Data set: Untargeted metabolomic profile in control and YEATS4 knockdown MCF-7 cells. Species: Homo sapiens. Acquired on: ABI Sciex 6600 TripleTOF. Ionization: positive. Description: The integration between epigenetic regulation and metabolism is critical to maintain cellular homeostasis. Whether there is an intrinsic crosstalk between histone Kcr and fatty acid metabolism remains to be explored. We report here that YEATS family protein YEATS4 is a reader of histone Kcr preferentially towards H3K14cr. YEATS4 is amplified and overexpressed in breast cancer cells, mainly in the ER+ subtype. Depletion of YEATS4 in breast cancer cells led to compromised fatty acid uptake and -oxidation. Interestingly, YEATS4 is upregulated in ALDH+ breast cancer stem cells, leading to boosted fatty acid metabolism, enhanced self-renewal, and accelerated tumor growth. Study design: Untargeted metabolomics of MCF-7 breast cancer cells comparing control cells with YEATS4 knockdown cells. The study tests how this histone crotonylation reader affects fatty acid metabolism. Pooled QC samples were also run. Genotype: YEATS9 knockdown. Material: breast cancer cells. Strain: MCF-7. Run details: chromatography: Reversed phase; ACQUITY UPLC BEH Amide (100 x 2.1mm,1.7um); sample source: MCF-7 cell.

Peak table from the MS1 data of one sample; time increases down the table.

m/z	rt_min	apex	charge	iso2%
776.245	5.82	4.3e3	2	-
129.663	5.82	3.6e3	-	-
457.208	5.82	3.6e3	-	-
779.756	5.82	3.5e3	-	-
695.726	5.82	3.3e3	-	-
435.226	5.82	2.6e3	-	-
1047.319	5.82	2.6e3	1	-
527.666	5.82	2.5e3	-	-
443.136	5.82	2.5e3	-	-
700.202	5.82	2.3e3	2	-
619.177	5.82	2.1e3	2	-
863.785	5.82	2.0e3	-	-
947.314	5.82	1.9e3	-	-
605.176	5.82	1.7e3	2	-
535.152	5.82	1.5e3	-	-
1009.342	5.82	1.4e3	-	-
857.265	5.83	9.1e3	1	-
353.090	5.83	9.0e3	1	-
1025.326	5.83	8.7e3	1	12
185.030	5.83	8.6e3	-	-
477.181	5.83	7.3e3	1	-
692.215	5.83	5.9e3	1	-
499.165	5.83	5.4e3	-	-
406.149	5.83	5.3e3	1	-
673.229	5.83	4.3e3	1	-
252.105	5.83	4.2e3	-	-
440.126	5.83	3.6e3	-	-
860.278	5.83	3.4e3	2	-
847.428	5.83	2.9e3	2	-
1193.385	5.83	2.7e3	1	-
505.170	5.83	2.2e3	1	-
112.042	5.83	2.1e3	-	-
944.307	5.83	2.0e3	-	-
705.180	5.83	1.9e3	-	-
146.636	5.83	1.8e3	-	-
1041.301	5.83	1.7e3	1	-
873.241	5.83	1.7e3	1	-
841.288	5.83	1.6e3	1	-
1028.333	5.83	1.6e3	-	-
773.236	5.83	1.5e3	2	-
167.027	5.83	1.4e3	-	-
616.172	5.83	1.4e3	1	-
784.231	5.83	1.4e3	2	-
230.122	5.84	3.1e3	-	-
260.206	5.84	2.2e3	-	-
207.022	5.85	5.9e3	-	-
711.194	5.85	4.7e3	1	15
86.062	5.85	4.1e3	-	-
203.121	5.85	2.8e3	-	-
69.035	5.85	1.7e3	-	-
711.844	5.85	1.6e3	2	-
463.231	5.85	1.4e3	-	-
971.488	5.85	1.4e3	2	-
92.100	5.87	1.2e4	-	-
331.221	5.87	3.6e3	-	-
215.146	5.87	2.9e3	-	-
743.379	5.87	2.5e3	2	-
73.060	5.87	2.4e3	-	-
754.375	5.87	1.6e3	2	-
258.119	5.88	1.1e4	-	-
133.065	5.88	7.6e3	1	-
513.148	5.88	5.6e3	1	-
681.206	5.88	4.5e3	1	-
88.042	5.88	4.3e3	-	-
280.104	5.88	4.1e3	-	-
262.139	5.88	3.3e3	-	-
345.089	5.88	3.3e3	-	-
849.265	5.88	3.0e3	1	-
177.030	5.88	2.7e3	-	-
155.048	5.88	2.4e3	-	-
290.076	5.88	2.2e3	-	-
1017.326	5.88	1.9e3	1	-
60.046	5.88	1.7e3	-	-
448.160	5.88	1.5e3	-	-
507.130	5.88	1.4e3	-	-
373.229	5.89	1.4e4	1	-
789.418	5.89	1.2e4	1	10
479.240	5.89	9.0e3	2	-
563.270	5.89	5.3e3	2	-
783.408	5.89	3.2e3	1	-
476.232	5.89	3.0e3	-	-
574.261	5.89	2.7e3	2	-
571.257	5.89	2.6e3	1	-
490.233	5.89	2.6e3	-	-
395.211	5.89	2.4e3	-	-
679.383	5.89	2.2e3	2	-
392.203	5.89	2.0e3	-	-
658.291	5.89	1.9e3	-	-
957.475	5.89	1.7e3	1	-
529.121	5.89	1.6e3	-	-
743.162	5.89	1.5e3	-	-
655.281	5.89	1.5e3	2	-
560.761	5.89	1.4e3	-	-
150.019	5.89	1.4e3	-	-
599.373	5.89	1.4e3	-	-
332.108	5.90	3.9e3	-	-
292.114	5.90	3.3e3	-	-
357.190	5.90	2.4e3	-	-
213.106	5.90	2.3e3	-	-
341.195	5.90	2.2e3	-	-
